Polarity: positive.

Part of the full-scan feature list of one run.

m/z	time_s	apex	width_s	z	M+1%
704.709	1002	2.2e1	6	-	-
520.491	1002	2.1e1	8	-	-
557.470	1002	1.7e1	2	-	-
770.736	1002	1.1e1	4	-	-
652.676	1003	3.0e1	3	-	-
595.589	1003	3.0e1	6	-	-
146.984	1003	3.0e1	2	-	-
111.019	1003	2.7e1	8	-	-
614.563	1003	2.6e1	4	-	-
482.463	1003	2.0e1	5	-	-
541.551	1003	1.4e1	4	-	-
518.478	1003	1.2e1	4	-	-
229.144	1003	8.1e0	5	-	-
638.657	1003	4.2e1	4	-	-
660.634	1003	3.8e1	9	-	-
602.565	1003	3.2e1	5	-	-
217.110	1003	2.2e1	6	-	-
496.487	1003	2.1e1	12	-	-
587.513	1003	2.0e1	5	-	-
139.995	1003	1.5e1	7	-	-
339.348	1003	1.0e1	8	-	-
767.675	1003	8.1e0	4	-	-
692.697	1004	3.6e1	7	-	-
577.543	1004	3.5e1	6	-	-
538.527	1004	3.4e1	3	-	-
635.630	1004	3.1e1	6	-	-
103.960	1004	2.1e1	3	-	-
735.679	1004	1.4e1	4	-	-
684.638	1004	1.2e1	4	-	-
648.643	1004	4.5e1	3	-	-
674.655	1004	3.8e1	4	-	-
531.462	1004	2.0e1	10	-	-
528.528	1004	1.6e1	5	-	-
102.095	1004	1.5e1	10	-	-
676.667	1005	3.6e1	11	-	-
631.593	1005	3.1e1	12	-	-
533.488	1005	2.4e1	9	-	-
112.089	1005	1.8e1	10	-	-
723.661	1005	1.3e1	3	-	-
105.956	1005	1.2e1	8	-	-
481.450	1005	1.2e1	4	-	-
632.598	1005	4.6e1	6	-	-
524.528	1005	2.8e1	3	-	-
615.557	1005	2.3e1	3	-	-
406.338	1005	1.9e1	5	-	-
719.679	1005	1.5e1	4	-	-
683.646	1005	1.4e1	4	-	-
564.551	1006	4.7e1	9	-	-
619.590	1006	3.6e1	14	-	-
595.598	1006	3.3e1	4	-	-
714.676	1006	1.8e1	5	-	-
565.555	1006	3.0e1	8	-	-
551.533	1006	3.0e1	4	-	-
534.502	1006	2.7e1	8	-	-
628.580	1006	2.5e1	8	-	-
560.509	1006	2.4e1	6	-	-
100.512	1006	7.1e0	3	-	-
618.591	1007	4.9e1	5	-	-
568.572	1007	4.8e1	4	-	-
530.476	1007	1.2e1	3	-	-
149.937	1007	1.1e1	4	-	-
610.199	1007	1.0e1	7	-	-
185.117	1007	8.1e0	5	-	-
604.581	1007	4.4e1	2	-	-
644.611	1007	3.8e1	6	-	-
548.522	1007	2.9e1	7	-	-
630.607	1007	2.9e1	5	-	-
600.556	1007	2.7e1	4	-	-
677.671	1007	2.0e1	6	-	-
701.669	1007	1.8e1	5	-	-
505.451	1007	1.5e1	4	-	-
157.083	1007	8.3e0	5	-	-
102.128	1008	4.3e1	12	-	-
588.545	1008	3.5e1	10	-	-
538.535	1008	4.7e1	16	-	-
576.552	1008	4.6e1	14	-	-
633.609	1008	4.2e1	16	-	-
550.541	1008	3.9e1	3	-	-
536.511	1008	3.6e1	7	-	-
616.585	1008	3.4e1	6	-	-
508.485	1008	1.9e1	7	-	-
217.107	1008	1.9e1	5	-	-
706.726	1008	1.7e1	4	-	-
732.690	1008	1.4e1	5	-	-
667.686	1008	1.4e1	4	-	-
754.724	1008	7.1e0	5	-	-
536.521	1009	3.6e1	7	-	-
688.659	1009	3.2e1	2	-	-
589.549	1009	3.0e1	7	-	-
601.544	1009	2.5e1	3	-	-
112.014	1009	1.2e1	5	-	-
538.171	1009	4.5e1	6	1	38
541.136	1009	2.8e1	4	-	-
103.960	1009	2.3e1	5	-	-
512.522	1009	2.2e1	3	-	-
649.626	1010	3.3e1	7	-	-
692.711	1010	3.3e1	5	-	-
589.538	1010	2.6e1	3	-	-
702.690	1010	2.4e1	3	-	-
491.422	1010	1.6e1	4	-	-
726.690	1010	1.3e1	3	-	-
552.550	1010	4.5e1	8	-	-
182.197	1010	3.0e1	5	-	-
696.686	1010	2.6e1	5	-	-
158.962	1010	9.1e0	3	-	-
524.509	1011	3.2e1	3	-	-
525.514	1011	2.5e1	7	-	-
656.602	1011	2.3e1	2	-	-
682.663	1011	2.3e1	6	-	-
265.968	1011	1.6e1	5	-	-
624.634	1011	4.4e1	9	-	-
674.653	1011	3.8e1	10	-	-
273.175	1011	3.6e1	10	-	-
680.681	1011	3.5e1	4	-	-
436.365	1011	2.4e1	4	-	-
684.651	1011	2.1e1	4	-	-
111.022	1011	1.6e1	16	-	-
468.456	1011	1.4e1	9	-	-
170.099	1011	1.3e1	13	-	-
518.465	1011	1.3e1	5	-	-
184.988	1011	6.1e0	6	-	-
568.583	1012	4.8e1	7	-	-
658.611	1012	4.5e1	3	-	-
550.527	1012	3.8e1	3	-	-
644.613	1012	3.5e1	2	-	-
338.354	1012	3.5e1	3	-	-
603.561	1012	3.4e1	10	-	-
630.579	1012	3.2e1	4	-	-
698.653	1012	2.2e1	4	-	-
687.668	1012	2.0e1	3	-	-
719.672	1012	1.8e1	4	-	-
500.513	1012	1.3e1	5	-	-
618.598	1012	4.9e1	8	-	-
662.643	1012	4.7e1	8	-	-
678.673	1012	4.3e1	8	-	-
548.513	1012	3.7e1	10	-	-
532.491	1012	2.3e1	4	-	-
598.630	1012	2.0e1	4	-	-
584.493	1012	1.5e1	6	-	-
710.651	1012	1.3e1	3	-	-
515.442	1012	1.2e1	5	-	-
542.574	1012	1.2e1	4	-	-
619.590	1013	3.6e1	7	-	-
692.695	1013	3.5e1	4	-	-
523.500	1013	3.3e1	6	-	-
678.683	1013	2.9e1	5	-	-
655.595	1013	2.1e1	5	-	-
547.491	1013	1.9e1	5	-	-
129.994	1013	1.6e1	6	-	-
116.110	1013	6.0e0	5	-	-
582.600	1014	4.8e1	7	-	-
534.503	1014	2.7e1	5	-	-
436.353	1014	1.8e1	4	-	-
669.604	1014	1.5e1	4	-	-
112.019	1014	7.3e0	5	-	-
102.131	1014	4.3e1	4	-	-
636.633	1014	4.2e1	4	-	-
522.514	1014	3.1e1	5	-	-
670.638	1014	2.4e1	5	-	-
598.617	1014	2.3e1	2	-	-
406.327	1014	1.9e1	4	-	-
504.449	1014	1.3e1	4	-	-
301.156	1014	1.2e1	4	-	-
477.424	1014	1.2e1	4	-	-
702.681	1015	3.7e1	6	-	-
631.586	1015	2.9e1	5	-	-
537.519	1015	2.8e1	9	-	-
573.505	1015	2.5e1	4	-	-
560.520	1015	2.4e1	4	-	-
512.529	1015	2.3e1	5	-	-
684.648	1015	1.9e1	4	-	-
326.881	1015	9.1e0	3	-	-
632.615	1015	4.7e1	8	-	-
630.599	1015	3.7e1	4	-	-
627.569	1015	2.9e1	6	-	-
535.492	1015	2.3e1	5	-	-
571.503	1015	2.2e1	5	-	-
569.601	1015	2.1e1	6	-	-
587.519	1015	2.1e1	7	-	-
541.547	1015	1.4e1	3	-	-
393.299	1016	2.7e1	4	-	-
601.549	1016	2.5e1	5	-	-
149.031	1016	1.6e1	7	-	-
517.457	1016	1.6e1	5	-	-
461.379	1016	9.1e0	5	-	-
605.587	1016	4.0e1	7	-	-
526.530	1016	3.0e1	4	-	-
700.670	1016	2.5e1	4	-	-
265.976	1016	1.6e1	7	-	-
279.170	1016	1.1e1	5	-	-
565.555	1017	3.0e1	5	-	-
533.486	1017	2.6e1	2	-	-
414.283	1017	2.5e1	8	-	-
720.721	1017	1.8e1	5	-	-
770.737	1017	8.1e0	4	-	-
273.172	1017	2.9e1	4	-	-
695.678	1017	1.6e1	5	-	-
528.550	1017	1.3e1	4	-	-
542.450	1017	1.1e1	3	-	-
647.619	1018	3.1e1	4	-	-
524.520	1018	2.9e1	6	-	-
628.576	1018	2.7e1	10	-	-
611.638	1018	2.2e1	7	-	-
518.469	1018	1.7e1	4	-	-
173.086	1018	7.1e0	4	-	-
514.540	1018	1.1e1	5	-	-
391.294	1019	3.9e1	7	-	-
692.708	1019	2.2e1	3	-	-
149.021	1019	1.7e1	5	-	-
559.493	1019	2.4e1	5	-	-
560.525	1020	3.7e1	3	-	-
706.716	1020	3.4e1	4	-	-
112.086	1020	1.3e1	9	-	-
173.135	1020	1.0e1	3	-	-
112.090	1020	1.9e1	5	-	-
697.662	1021	2.1e1	5	-	-
249.177	1021	1.4e1	4	-	-
602.562	1021	4.2e1	15	-	-
522.498	1021	3.8e1	9	-	-
512.517	1021	3.1e1	11	-	-
525.525	1021	2.5e1	4	-	-
480.454	1021	2.4e1	3	-	-
745.729	1021	1.6e1	6	-	-
652.654	1022	4.8e1	12	-	-
510.501	1022	3.9e1	8	-	-
540.550	1022	3.6e1	7	-	-
520.483	1022	2.9e1	4	-	-
102.092	1022	2.3e1	7	-	-
509.472	1022	1.9e1	5	-	-
149.025	1022	1.6e1	3	-	-
633.617	1022	4.6e1	11	-	-
609.608	1022	4.4e1	7	-	-
691.672	1022	3.3e1	4	-	-
508.481	1022	3.1e1	5	-	-
689.675	1022	2.9e1	8	-	-
695.704	1022	2.3e1	5	-	-
493.447	1022	2.1e1	5	-	-
484.478	1022	2.0e1	4	-	-
740.719	1022	1.9e1	3	-	-
509.497	1022	1.8e1	6	-	-
105.958	1022	1.1e1	8	-	-
391.288	1023	4.1e1	6	-	-
586.536	1023	3.0e1	5	-	-
653.579	1023	2.8e1	5	-	-
217.107	1023	2.5e1	8	-	-
543.471	1023	2.1e1	6	-	-
466.427	1023	2.0e1	4	-	-
471.353	1023	1.9e1	2	-	-
158.964	1023	1.4e1	6	-	-
656.611	1023	4.4e1	10	-	-
617.572	1023	4.3e1	5	-	-
589.543	1023	4.3e1	4	-	-
182.191	1023	3.8e1	10	-	-
560.515	1023	3.7e1	8	-	-
663.648	1023	3.6e1	6	-	-
631.602	1023	3.5e1	11	-	-
698.663	1023	3.4e1	11	-	-
273.176	1023	3.3e1	3	-	-
672.656	1023	3.2e1	4	-	-
714.676	1023	2.6e1	4	-	-
730.715	1023	2.6e1	7	-	-
684.625	1023	2.3e1	4	-	-
501.412	1023	1.5e1	5	-	-
149.937	1023	1.2e1	7	-	-
563.530	1024	4.8e1	6	-	-
642.592	1024	4.7e1	5	-	-
565.553	1024	4.6e1	3	-	-
539.544	1024	3.5e1	3	-	-
572.520	1024	3.1e1	6	-	-
103.960	1024	2.8e1	17	-	-
505.447	1024	1.7e1	3	-	-
645.605	1024	3.6e1	11	-	-
665.672	1024	3.6e1	8	-	-
531.459	1024	2.6e1	4	-	-
551.535	1025	4.1e1	13	-	-
702.682	1025	3.5e1	8	-	-
368.389	1025	3.0e1	4	-	-
506.464	1025	2.1e1	7	-	-
477.417	1025	1.7e1	3	-	-
729.715	1025	1.5e1	5	-	-
567.567	1025	4.1e1	5	-	-
573.515	1025	3.6e1	12	-	-
449.385	1025	1.4e1	4	-	-
147.932	1025	1.1e1	5	-	-
273.173	1026	3.9e1	14	-	-
525.519	1026	3.3e1	6	-	-
655.594	1026	2.8e1	5	-	-
487.375	1026	2.2e1	5	-	-
441.308	1026	2.1e1	4	-	-
541.454	1026	1.3e1	4	-	-
515.536	1026	7.4e0	5	-	-
737.564	1026	2.0e1	6	-	-
146.985	1027	4.4e1	25	-	-
696.670	1027	3.5e1	5	-	-
758.731	1027	1.9e1	8	-	-
559.494	1027	3.0e1	5	-	-
226.958	1027	2.7e1	6	-	-
102.094	1027	2.0e1	7	-	-
438.394	1027	1.9e1	9	-	-
762.790	1027	1.3e1	6	-	-
627.557	1028	3.5e1	3	-	-
657.609	1028	3.4e1	4	-	-
675.672	1028	2.9e1	4	-	-
493.463	1028	2.0e1	7	-	-
555.457	1028	1.7e1	4	-	-
742.736	1028	1.4e1	4	-	-
456.451	1028	1.2e1	5	-	-
588.551	1028	4.4e1	6	-	-
680.497	1028	3.8e1	6	-	-
525.514	1028	3.0e1	3	-	-
103.957	1028	2.0e1	5	-	-
534.505	1029	4.1e1	14	-	-
541.556	1029	3.0e1	4	-	-
495.462	1029	2.0e1	9	-	-
509.489	1029	2.0e1	5	-	-
488.416	1029	1.1e1	4	-	-
407.326	1029	1.0e1	3	-	-
605.573	1029	4.9e1	7	-	-
615.557	1029	4.1e1	6	-	-
661.638	1029	3.8e1	5	-	-
601.542	1029	3.6e1	6	-	-
508.486	1029	2.8e1	5	-	-
543.472	1029	1.9e1	4	-	-
641.572	1030	3.7e1	6	-	-
685.649	1030	3.2e1	4	-	-
391.291	1030	3.2e1	5	-	-
575.524	1030	3.2e1	4	-	-
658.624	1030	4.6e1	7	-	-
526.535	1030	3.8e1	5	-	-
647.625	1030	3.6e1	4	-	-
720.719	1030	3.3e1	3	-	-
700.661	1030	3.3e1	5	-	-
545.476	1030	2.8e1	7	-	-
549.509	1031	4.3e1	10	-	-
561.518	1031	3.9e1	14	-	-
698.224	1031	3.2e1	6	-	-
265.967	1031	3.1e1	7	-	-
675.663	1031	2.9e1	4	-	-
496.498	1031	2.0e1	3	-	-
691.674	1031	2.6e1	4	-	-
406.336	1031	2.4e1	6	-	-
421.341	1031	2.0e1	9	-	-
469.459	1031	9.9e0	4	-	-
677.670	1032	3.7e1	4	-	-
574.532	1032	4.7e1	4	-	-
534.515	1032	3.8e1	5	-	-
399.313	1032	2.9e1	10	-	-
699.218	1032	2.1e1	5	-	-
683.628	1032	2.1e1	5	-	-
461.391	1032	1.5e1	7	-	-
526.520	1033	4.5e1	5	-	-
617.586	1033	4.4e1	10	-	-
589.552	1033	4.2e1	4	-	-
510.504	1033	3.5e1	3	1	54
533.490	1033	3.0e1	3	-	-
487.372	1033	2.7e1	5	-	-
669.614	1033	2.4e1	3	-	-
497.478	1033	1.8e1	4	-	-
513.523	1033	1.7e1	10	-	-
304.985	1033	1.1e1	7	-	-
182.196	1034	3.7e1	8	-	-
519.469	1034	3.5e1	3	-	-
701.663	1034	3.0e1	5	-	-
441.302	1034	2.3e1	4	-	-
492.455	1034	2.3e1	4	-	-
770.726	1034	1.8e1	5	-	-
725.676	1034	1.7e1	5	-	-
581.586	1034	4.9e1	12	-	-
600.544	1034	3.4e1	6	-	-
517.440	1034	1.9e1	4	-	-
692.691	1035	4.9e1	5	-	-
631.593	1035	4.3e1	12	-	-
146.981	1035	4.2e1	2	-	-
537.515	1035	3.9e1	12	-	-
572.514	1035	3.5e1	11	-	-
226.957	1035	2.9e1	6	-	-
420.326	1035	1.2e1	5	-	-
628.568	1035	3.9e1	4	-	-
643.596	1035	3.7e1	4	-	-
443.338	1035	3.0e1	5	-	-
493.445	1035	2.4e1	4	-	-
129.989	1035	2.1e1	8	-	-
614.548	1036	4.9e1	5	-	-
560.514	1036	4.6e1	10	-	-
546.499	1036	3.7e1	8	-	-
599.529	1036	3.3e1	8	-	-
699.634	1036	2.8e1	5	-	-
508.484	1036	2.4e1	3	-	-
772.734	1036	1.7e1	5	-	-
352.800	1036	6.1e0	5	-	-
672.642	1036	4.2e1	4	-	-
661.641	1036	3.5e1	7	-	-
520.486	1036	3.5e1	12	-	-
651.665	1036	3.5e1	7	-	-
512.511	1036	2.8e1	3	-	-
639.557	1036	2.7e1	7	-	-
158.967	1036	2.7e1	12	-	-
545.495	1036	2.5e1	3	-	-
479.441	1036	1.9e1	10	-	-
527.528	1036	1.6e1	5	-	-
